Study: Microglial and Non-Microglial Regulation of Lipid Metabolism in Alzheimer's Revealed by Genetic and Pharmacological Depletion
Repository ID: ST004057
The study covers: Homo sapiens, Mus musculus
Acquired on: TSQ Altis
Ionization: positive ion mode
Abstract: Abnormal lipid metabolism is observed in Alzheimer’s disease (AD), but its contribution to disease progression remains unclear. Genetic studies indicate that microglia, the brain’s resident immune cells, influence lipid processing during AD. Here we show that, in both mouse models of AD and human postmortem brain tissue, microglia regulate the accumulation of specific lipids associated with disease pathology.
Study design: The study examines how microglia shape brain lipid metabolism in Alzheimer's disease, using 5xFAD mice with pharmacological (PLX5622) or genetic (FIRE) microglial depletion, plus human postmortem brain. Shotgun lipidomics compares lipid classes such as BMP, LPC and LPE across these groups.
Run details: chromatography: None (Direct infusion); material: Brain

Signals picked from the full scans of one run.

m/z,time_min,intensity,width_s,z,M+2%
601.9,5.66,2.3e5,18,-,-
628.3,5.66,2.2e5,18,-,-
934.2,5.67,2.1e5,11,-,-
709.7,5.68,2.9e5,33,-,-
745.2,5.68,2.9e5,16,-,-
978.5,5.68,2.3e5,55,-,-
984.4,5.68,2.0e5,18,-,-
859.3,5.70,2.6e5,33,-,-
862.1,5.70,2.1e5,13,-,-
967.1,5.70,1.9e5,9,-,-
751.0,5.71,2.4e5,11,-,-
957.6,5.71,2.4e5,26,-,-
976.4,5.71,2.3e5,18,-,-
834.1,5.71,2.2e5,9,-,-
941.2,5.72,2.4e5,23,-,-
887.4,5.72,2.4e5,69,-,-
691.6,5.72,2.2e5,10,-,-
629.4,5.74,2.7e5,27,-,-
613.3,5.74,2.6e5,48,-,-
901.3,5.74,2.2e5,16,-,-
900.1,5.74,2.1e5,8,-,-
994.7,5.74,1.9e5,25,-,-
727.9,5.75,2.4e5,11,-,-
928.4,5.75,2.4e5,5,-,-
986.8,5.75,2.4e5,11,-,-
690.8,5.75,2.1e5,6,-,-
962.0,5.75,1.5e5,10,-,-
620.1,5.76,2.6e5,6,-,-
716.6,5.76,2.6e5,15,-,-
643.5,5.76,2.6e5,19,-,-
647.7,5.76,2.3e5,15,-,-
950.3,5.76,2.2e5,10,-,-
690.0,5.76,2.1e5,14,-,-
671.8,5.76,2.0e5,18,-,-
991.6,5.76,2.0e5,17,-,-
924.2,5.76,1.9e5,12,1,-
618.9,5.78,2.7e5,22,-,-
660.0,5.78,2.4e5,17,-,-
718.5,5.78,2.0e5,19,-,-
871.0,5.78,1.9e5,7,-,-
960.3,5.78,1.9e5,21,-,-
927.4,5.79,2.7e5,10,-,-
952.9,5.79,2.6e5,12,-,-
926.4,5.79,2.2e5,22,-,-
964.7,5.79,2.1e5,26,-,-
728.4,5.80,2.9e5,39,-,-
643.7,5.80,2.8e5,10,-,-
905.1,5.80,2.7e5,13,-,-
985.5,5.80,2.5e5,77,-,-
718.0,5.80,2.3e5,30,-,-
988.1,5.80,2.2e5,22,-,-
751.9,5.80,2.0e5,7,-,-
990.3,5.80,1.9e5,17,-,-
729.5,5.82,2.8e5,20,-,-
973.6,5.82,2.7e5,63,-,-
972.4,5.82,2.6e5,14,-,-
845.8,5.82,2.5e5,12,-,-
894.8,5.82,2.4e5,10,-,-
939.0,5.82,2.1e5,10,-,-
955.8,5.82,2.1e5,5,-,-
890.7,5.83,2.4e5,6,-,-
914.0,5.83,2.1e5,17,-,-
941.9,5.83,1.9e5,10,-,-
629.1,5.85,2.8e5,15,-,-
915.3,5.85,2.8e5,24,-,-
720.7,5.85,2.5e5,20,-,-
873.1,5.85,2.2e5,22,-,-
623.8,5.85,2.1e5,4,-,-
887.0,5.85,1.7e5,6,-,-
644.0,5.85,1.3e5,8,-,-
962.6,5.86,2.7e5,44,-,-
914.8,5.86,2.2e5,6,-,-
992.6,5.86,1.9e5,23,-,-
954.5,5.87,2.3e5,34,-,-
714.1,5.87,2.2e5,4,-,-
896.0,5.87,2.2e5,10,-,-
975.8,5.87,1.9e5,10,-,-
875.9,5.87,1.3e5,5,-,-
969.4,5.89,2.8e5,15,1,-
670.9,5.89,2.5e5,6,-,-
665.4,5.89,2.5e5,25,-,-
773.9,5.89,2.2e5,6,-,-
879.1,5.89,2.1e5,18,-,-
968.2,5.89,2.0e5,24,-,-
860.0,5.89,1.7e5,6,-,-
648.7,5.90,2.7e5,15,-,-
602.9,5.90,2.7e5,10,-,-
706.3,5.90,2.6e5,24,-,-
720.0,5.90,1.5e5,6,-,-
979.1,5.90,1.2e5,7,-,-
717.5,5.91,2.6e5,20,-,-
668.7,5.91,2.4e5,11,-,-
919.8,5.91,1.8e5,17,-,-
623.3,5.93,2.9e5,36,-,-
926.2,5.93,2.3e5,5,-,-
925.6,5.93,2.3e5,48,-,-
923.6,5.93,2.0e5,16,-,-
928.1,5.93,1.8e5,15,-,-
649.9,5.94,2.5e5,8,-,-
903.8,5.94,2.3e5,12,-,-
